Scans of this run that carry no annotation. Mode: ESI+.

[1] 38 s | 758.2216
data = {149.0447: 999, 299.0613: 989, 359.0283: 843, 281.0507: 568, 225.0424: 440, 344.9762: 410, 167.0551: 406, 221.0834: 406, 341.0184: 338, 239.0945: 254, 285.0090: 242, 355.0700: 234, 415.0337: 217, 184.0734: 139, 418.9904: 58, 326.9634: 56, 663.2195: 55, 313.6698: 54, 207.0301: 52, 148.0639: 52, 218.8310: 50, 113.1530: 49, 195.0030: 48, 753.9278: 48, 240.9344: 48, 320.9812: 47, 251.8791: 47, 102.0374: 45}

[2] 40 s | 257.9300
data = {257.9323: 999, 223.1323: 88, 160.0307: 78, 92.0309: 75, 161.8399: 68}

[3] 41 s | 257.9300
data = {198.1857: 999, 199.0869: 561, 230.0922: 523, 121.1238: 509, 211.2172: 479, 215.0288: 460, 145.1131: 395, 249.2474: 383, 213.9463: 348, 97.1325: 327, 187.1621: 322, 152.8654: 272, 155.1956: 257, 143.9652: 228, 165.0897: 174, 151.1761: 169, 213.2736: 166, 247.8598: 149, 201.2493: 147, 143.1617: 131, 224.2739: 128, 174.1736: 114, 235.1501: 109, 194.8610: 74}

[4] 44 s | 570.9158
data = {511.2109: 999, 553.2830: 911, 554.3029: 828, 552.3954: 671, 530.2336: 581, 562.1198: 375, 473.4329: 371, 526.2817: 347, 489.5316: 333, 507.7537: 325, 527.2557: 321, 467.3084: 280, 491.4296: 277, 479.2953: 221, 431.2454: 199, 371.3478: 195, 525.3571: 158, 535.2487: 138, 508.4759: 131, 536.5356: 122, 528.0981: 115, 548.6220: 113, 495.3328: 113, 529.1730: 111, 515.6677: 100, 197.0954: 99, 280.7511: 83, 470.4742: 83}

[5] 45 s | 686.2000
data = {359.0278: 999, 361.0256: 950, 357.0670: 613, 149.0448: 541, 355.0701: 509, 360.0284: 460, 221.0839: 445, 343.0155: 437, 431.0865: 426, 225.0422: 349, 341.0173: 339, 239.0939: 325, 285.0101: 309, 356.0694: 233, 299.0612: 223, 167.0559: 218, 430.0888: 194, 429.0877: 186, 227.0387: 176, 301.0581: 155, 281.0504: 125, 342.0216: 119, 222.0838: 117, 287.0060: 93, 223.0805: 92, 106.9091: 70, 603.4109: 69, 600.7038: 65}

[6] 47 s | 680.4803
data = {662.5228: 999, 663.4473: 764, 620.3746: 367, 495.5393: 285, 595.3887: 285, 624.7023: 264, 559.2957: 223, 583.1071: 213, 623.0636: 171, 645.0877: 161, 623.6721: 139, 564.6325: 124, 479.4436: 122, 407.1461: 120, 534.6869: 114, 500.3640: 105, 226.1880: 104, 560.1613: 103, 465.2350: 101, 672.2501: 95, 617.0884: 95, 643.1659: 85, 593.9853: 84, 571.2855: 79, 658.4345: 72, 654.7383: 70, 467.2907: 67, 576.9213: 67}

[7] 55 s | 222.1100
data = {195.9737: 999, 198.2448: 729, 161.8154: 649, 124.1123: 351}

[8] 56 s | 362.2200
data = {345.3103: 999, 317.2971: 924, 299.3609: 841, 232.2161: 630, 327.2412: 556, 344.2880: 399, 321.0755: 306, 302.2092: 255, 306.2978: 200, 276.8724: 167, 189.2220: 143, 303.3284: 130, 319.0095: 127, 345.9185: 116, 281.3397: 110, 315.1644: 108, 285.3531: 107, 147.8619: 106, 253.2763: 105, 320.2101: 87, 135.0098: 85, 241.1040: 80, 171.1577: 78, 301.1891: 74, 321.7657: 69, 185.2130: 67, 84.1046: 63, 128.1593: 61}

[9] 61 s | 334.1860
data = {316.3728: 999, 317.1808: 780, 271.1977: 546, 289.0094: 411, 293.1074: 276, 149.1128: 237, 289.8676: 224, 261.2917: 167, 257.2646: 148, 215.2499: 139, 275.1119: 139, 253.7622: 137, 167.1301: 132, 244.2425: 129, 270.0040: 123, 277.0164: 123, 169.9509: 118, 119.0606: 112, 187.1825: 105, 143.0970: 86, 274.0629: 81, 281.3246: 74, 319.7249: 71, 291.1617: 59, 192.2420: 55}

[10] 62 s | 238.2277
data = {166.2116: 999, 139.1376: 714, 197.0229: 404, 220.2253: 354, 124.1475: 233, 221.2566: 213, 178.1667: 90, 197.8947: 78, 141.8824: 42, 181.8506: 41}

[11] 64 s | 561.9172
data = {543.6196: 999, 517.1539: 995, 545.1505: 770, 499.2480: 680, 544.2386: 539, 518.3688: 467, 481.4590: 446, 527.7141: 405, 502.1834: 361, 488.4219: 301, 519.5071: 270, 463.3613: 212, 303.2214: 207, 449.4850: 202, 442.8117: 195, 374.2620: 178, 531.6761: 175, 480.4143: 165, 457.4090: 153, 492.0952: 149, 553.7610: 141, 521.1080: 140, 466.2032: 132, 397.3050: 126, 220.9636: 125, 529.1138: 120, 362.0765: 111, 533.5157: 107}

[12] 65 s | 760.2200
data = {505.2568: 999, 281.1752: 892, 429.1948: 633, 431.2357: 588, 283.1219: 463, 504.2467: 462, 503.2324: 454, 575.6395: 442, 282.1558: 438, 742.3954: 381, 430.2536: 248, 357.2750: 188, 662.2064: 177, 743.2268: 166, 356.4083: 124, 558.1748: 114, 699.8718: 98, 355.1208: 88, 713.9979: 86, 184.1363: 84, 343.1078: 84, 431.8511: 81, 565.2133: 77, 386.3342: 69, 328.0541: 67, 417.3509: 65, 608.0460: 63, 267.1346: 62}

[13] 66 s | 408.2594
data = {363.3473: 999, 364.2012: 233, 311.2895: 232, 362.4056: 230, 157.0615: 203, 290.7449: 191, 373.3441: 149, 348.2542: 144, 380.3635: 137, 139.1816: 130, 400.4918: 117, 367.1934: 106, 365.6950: 105, 378.3763: 96, 114.9289: 94, 307.2116: 83, 327.3587: 79, 379.3265: 78, 321.9320: 74, 337.7090: 69, 386.0234: 68, 135.1298: 65, 350.7594: 65, 369.1875: 63, 269.3145: 56, 100.0032: 56, 276.0959: 55, 354.1149: 53}

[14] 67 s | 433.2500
data = {98.9841: 999, 210.9493: 238, 208.9526: 227, 247.0572: 42, 322.9099: 41}

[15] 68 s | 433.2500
data = {321.1473: 999, 415.3269: 901, 323.1036: 623, 388.4075: 249, 348.0902: 155, 293.3503: 138, 370.4294: 126, 373.1943: 109, 343.1724: 100, 417.3560: 98, 211.2646: 96, 345.3088: 96, 375.3378: 91, 397.4059: 86, 398.4746: 73, 322.3888: 66, 389.2719: 64, 369.2345: 63, 360.2222: 62, 238.1390: 61, 352.4051: 55, 405.2729: 50, 297.1887: 48, 413.2743: 48, 425.8517: 47, 335.1895: 46, 351.4253: 45, 205.2558: 44}

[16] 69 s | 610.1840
data = {355.0694: 999, 285.0093: 307, 221.0839: 256, 299.0614: 228, 239.0944: 182, 149.0446: 164, 281.0509: 112, 415.0362: 106, 418.9948: 84, 400.9839: 82, 167.0553: 65, 344.9759: 51}

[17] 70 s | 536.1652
data = {299.0616: 999, 281.0510: 561, 149.0448: 480, 415.0362: 453, 344.9761: 217, 167.0553: 187, 359.0282: 159, 223.0633: 96, 221.0840: 91, 239.0945: 74, 341.0175: 61}

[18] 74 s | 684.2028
data = {359.0283: 999, 149.0448: 418, 225.0426: 393, 341.0175: 393, 285.0096: 367, 221.0837: 306, 355.0694: 289, 239.0945: 236, 299.0611: 186, 167.0553: 142, 281.0512: 127, 400.9837: 83, 324.9863: 82, 418.9940: 72, 429.0901: 64, 223.0632: 61}

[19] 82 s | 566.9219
data = {526.0923: 999, 549.5500: 800, 548.7303: 396, 507.2793: 324, 477.1835: 246, 509.5799: 174, 556.0205: 171, 505.2675: 160, 483.1067: 147, 479.4505: 141, 420.5078: 139, 427.3497: 128, 504.3970: 128, 547.2767: 118, 489.7257: 111, 473.8291: 110, 544.3150: 106, 423.3698: 99, 532.0898: 95, 373.3891: 85, 478.1594: 83, 530.5468: 80, 521.9904: 78, 524.2433: 76, 469.3892: 73, 468.3655: 71, 229.2646: 70, 301.3415: 66}

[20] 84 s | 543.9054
data = {526.9288: 999, 525.8927: 479, 499.4173: 377, 480.6949: 304, 463.4143: 182, 484.0602: 175, 513.8850: 172, 481.4276: 167, 423.2206: 163, 509.4109: 155, 535.5263: 128, 437.0689: 106, 459.2139: 97, 455.1886: 94, 485.6772: 92, 462.5319: 92, 281.2197: 83, 399.2621: 77, 489.5322: 73, 451.9940: 69, 355.3224: 69, 440.1333: 67, 502.4090: 65, 451.2522: 56, 413.1340: 56, 269.2959: 52, 241.2591: 51, 353.4362: 51}

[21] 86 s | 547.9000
data = {529.8111: 999, 530.6382: 900, 485.4365: 827, 503.3958: 770, 531.4247: 737, 488.1534: 617, 450.4996: 576, 502.4867: 461, 375.3757: 256, 512.1063: 245, 538.2312: 224, 310.2761: 224, 393.1943: 207, 415.1771: 203, 426.8627: 198, 493.9897: 197, 458.2023: 193, 518.8699: 192, 420.3118: 191, 421.6711: 188, 455.3266: 171, 490.4560: 160, 400.3288: 152, 295.2497: 146, 337.3517: 144, 229.1975: 144, 504.5010: 140, 459.2275: 139}

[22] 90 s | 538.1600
data = {301.0583: 999, 299.0612: 787, 149.0446: 771, 417.0345: 699, 283.0479: 508, 281.0508: 427, 300.0622: 385, 167.0550: 248, 346.9743: 239, 151.0412: 219, 282.0516: 182, 361.0263: 177, 344.9764: 130, 223.0643: 128, 415.0382: 117, 416.0365: 97, 343.0163: 87, 221.0844: 85, 150.0437: 84, 225.0593: 72, 345.9764: 71, 359.0282: 71, 239.0931: 57, 360.0270: 52, 169.0516: 45, 341.0175: 45, 224.0631: 41}

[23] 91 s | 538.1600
data = {521.2725: 999, 505.2065: 342, 283.1046: 102, 281.1063: 84, 520.6049: 77}

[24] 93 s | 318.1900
data = {301.2679: 999, 300.2541: 401, 273.2310: 238, 293.0962: 198, 277.0914: 175, 258.9818: 154, 191.0733: 140, 234.2728: 127, 258.0863: 123, 243.2992: 122, 255.2307: 107, 202.0994: 106, 233.1180: 88, 257.1515: 87, 276.2455: 79, 284.1445: 77, 239.1158: 73, 228.2437: 67, 219.1634: 63, 248.7810: 62, 125.1237: 60, 170.1831: 59, 262.2486: 55, 260.1904: 55, 215.1740: 48}

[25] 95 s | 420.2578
data = {403.3425: 999, 375.2346: 648, 357.3526: 528, 402.3410: 518, 339.2267: 240, 385.4651: 203, 377.3102: 194, 276.2882: 190, 299.0939: 179, 127.1465: 173, 360.1720: 143, 123.0173: 139, 290.3070: 133, 379.0819: 117, 209.2141: 109, 376.3282: 108, 384.6628: 104, 361.9528: 102, 410.9856: 98, 343.2697: 92, 275.3148: 91, 127.9928: 91, 243.2714: 91, 241.2206: 90, 169.2191: 82, 358.3022: 82, 323.0981: 81, 360.9210: 74}

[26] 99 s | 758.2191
data = {299.0613: 999, 359.0280: 738, 149.0446: 657, 281.0508: 575, 415.0360: 478, 355.0689: 374, 341.0174: 336, 221.0843: 322, 225.0423: 243, 239.0942: 228, 167.0552: 197, 285.0085: 181, 344.9763: 161, 429.0880: 99, 184.0730: 78, 503.1033: 49, 518.0719: 41}

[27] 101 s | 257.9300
data = {257.9314: 999, 98.9752: 300, 191.0241: 291, 214.9541: 282, 252.8569: 251, 106.0459: 247, 192.2288: 242, 240.9710: 239, 219.8804: 224, 213.8341: 218, 249.1947: 213, 240.0005: 212, 112.0760: 206, 170.0607: 201, 112.0712: 198, 206.2093: 197}

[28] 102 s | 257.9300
data = {241.2891: 999, 240.2984: 645, 239.2841: 279, 212.9566: 206, 197.2116: 183, 217.0907: 110, 183.1932: 86, 216.1037: 81, 186.1611: 79, 171.2231: 73, 155.1859: 70, 179.2257: 66, 230.2807: 62, 142.1502: 58, 229.2800: 56}

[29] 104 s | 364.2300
data = {346.3819: 999, 301.1877: 671, 248.2350: 516, 99.1160: 491, 319.2965: 426, 347.2510: 362, 304.2118: 348, 247.1472: 325, 251.2021: 285, 320.1329: 230, 305.0808: 220, 290.3356: 157, 308.3306: 155, 241.2863: 142, 323.1111: 135, 122.9946: 134, 306.2159: 126, 149.1268: 125, 215.1845: 122, 232.2542: 118, 329.3106: 102, 328.3791: 97, 322.1042: 91, 229.2048: 91, 125.1140: 86, 150.0832: 84, 248.9461: 83, 234.2376: 82}

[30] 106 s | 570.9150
data = {553.4374: 999, 530.0975: 417, 554.3685: 372, 473.3157: 317, 525.6732: 219, 552.3937: 214, 510.3571: 204, 511.2196: 204, 507.4420: 196, 489.5046: 138, 431.2644: 122, 486.4754: 117, 527.2812: 115, 535.1384: 114, 472.3548: 107, 528.2395: 93, 508.4484: 87, 500.7142: 87, 325.2972: 85, 437.2035: 82, 496.1669: 79, 476.5316: 79, 561.6454: 76, 423.3840: 74, 463.2674: 72, 341.3820: 68, 435.5303: 67, 514.0569: 66}

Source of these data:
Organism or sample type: Homo sapiens
Acquired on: LTQ Orbitrap Velos
Treatment: mock infection
Method: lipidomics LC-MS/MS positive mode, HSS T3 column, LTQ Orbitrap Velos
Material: primary human airway epithelial cells
Time: 48 h
Data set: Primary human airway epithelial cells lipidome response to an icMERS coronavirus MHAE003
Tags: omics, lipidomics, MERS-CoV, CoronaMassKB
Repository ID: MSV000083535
